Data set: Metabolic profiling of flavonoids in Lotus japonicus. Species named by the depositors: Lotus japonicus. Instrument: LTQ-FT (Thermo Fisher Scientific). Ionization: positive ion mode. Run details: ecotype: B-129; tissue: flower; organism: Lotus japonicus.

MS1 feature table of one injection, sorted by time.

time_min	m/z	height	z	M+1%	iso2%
1.71	267.237	3.8e4	-	-	-
1.77	250.210	5.1e4	1	6	-
1.87	272.192	6.6e4	-	-	-
1.91	267.237	3.9e4	-	-	-
2.10	272.192	5.6e4	1	9	-
2.18	295.268	7.9e4	-	-	-
2.20	272.193	4.7e4	-	-	-
2.21	267.237	3.5e4	-	-	-
2.21	294.261	2.8e4	-	-	-
2.37	376.034	2.3e4	-	-	-
2.42	267.237	2.9e4	-	-	-
2.42	294.261	2.5e4	-	-	-
2.47	295.268	8.3e4	-	-	-
2.50	250.210	4.8e4	-	-	-
2.55	252.218	1.0e5	1	15	-
2.58	267.237	2.8e4	-	-	-
2.64	295.268	7.2e4	1	9	-
2.69	295.268	7.1e4	1	9	-
2.87	272.192	4.2e4	-	-	-
2.90	295.268	6.9e4	-	-	-
2.90	294.261	2.4e4	-	-	-
2.96	250.210	4.2e4	-	-	-
3.03	377.043	5.5e4	-	-	-
3.32	252.218	9.3e4	-	-	-
3.36	250.210	4.2e4	-	-	-
3.36	272.192	3.4e4	-	-	-
3.41	294.261	2.3e4	-	-	-
3.46	250.210	4.1e4	-	-	-
3.48	295.268	6.3e4	-	-	-
3.53	272.192	3.9e4	-	-	-
3.57	267.237	2.4e4	-	-	-
3.61	250.210	4.3e4	1	9	-
3.66	295.268	6.6e4	-	-	-
3.71	252.218	9.4e4	-	-	-
3.74	266.234	1.6e5	-	-	-
3.93	250.210	3.9e4	-	-	-
3.98	266.234	1.4e5	-	-	-
4.02	250.210	3.8e4	1	8	-
4.10	272.192	3.4e4	-	-	-
4.16	295.268	5.8e4	-	-	-
4.22	295.268	5.6e4	-	-	-
4.24	380.034	9.1e4	-	-	-
4.24	250.210	3.7e4	1	9	-
4.34	391.286	2.3e4	-	-	-
4.39	272.192	3.1e4	-	-	-
4.42	295.268	5.8e4	-	-	-
4.45	250.210	3.7e4	-	-	-
4.57	272.192	2.9e4	-	-	-
4.59	295.268	5.6e4	-	-	-
4.62	250.210	3.8e4	-	-	-
4.65	295.268	5.6e4	-	-	-
4.65	250.210	3.4e4	-	-	-
4.71	570.328	2.4e4	-	-	-
4.73	265.017	3.7e4	-	-	-
4.75	280.994	1.4e5	-	-	-
4.78	333.160	1.3e5	-	-	-
4.79	255.945	5.5e4	-	-	-
4.82	296.972	1.0e5	-	-	-
4.82	257.978	4.9e4	-	-	-
4.84	333.160	1.4e5	-	-	-
4.84	265.017	1.3e5	-	-	-
4.85	282.992	4.4e4	-	-	-
4.85	812.995	2.4e4	1	31	-
4.87	291.113	4.9e4	-	-	-
4.87	818.987	3.0e4	1	40	-
4.88	252.218	6.7e4	-	-	-
4.91	257.978	7.4e4	-	-	-
4.93	390.439	5.6e4	-	-	-
4.94	816.990	5.6e4	-	-	-
4.94	275.135	2.8e4	-	-	-
4.96	282.992	5.9e4	-	-	-
4.96	483.907	3.8e4	-	-	-
4.96	479.992	3.2e4	-	-	-
4.98	398.428	5.7e4	-	-	-
4.98	463.408	3.8e4	-	-	-
4.98	312.025	2.5e4	-	-	-
4.99	255.945	1.1e5	-	-	-
4.99	814.993	6.1e4	-	-	-
5.01	257.978	8.3e4	1	13	-
5.01	484.981	2.9e4	-	-	-
5.02	499.885	5.7e4	-	-	-
5.02	291.113	5.4e4	-	-	-
5.02	455.419	5.4e4	1	31	-
5.02	266.234	4.2e4	-	-	-
5.02	520.398	3.4e4	-	-	-
5.02	528.387	3.2e4	-	-	-
5.02	333.449	3.2e4	-	-	-
5.02	361.951	2.9e4	-	-	-
5.04	333.160	1.6e5	-	-	-
5.04	447.430	3.7e4	2	50	-
5.08	317.182	1.0e5	1	17	-
5.10	348.952	5.3e4	-	-	-
5.10	416.909	3.1e4	-	-	-
5.11	334.163	2.7e4	-	-	-
5.13	364.929	2.8e4	-	-	-
5.14	255.945	8.5e4	-	-	-
5.14	356.941	5.6e4	-	-	-
5.14	393.418	3.2e4	-	-	-
5.14	421.920	2.9e4	-	-	-
5.16	458.397	3.0e4	-	-	-
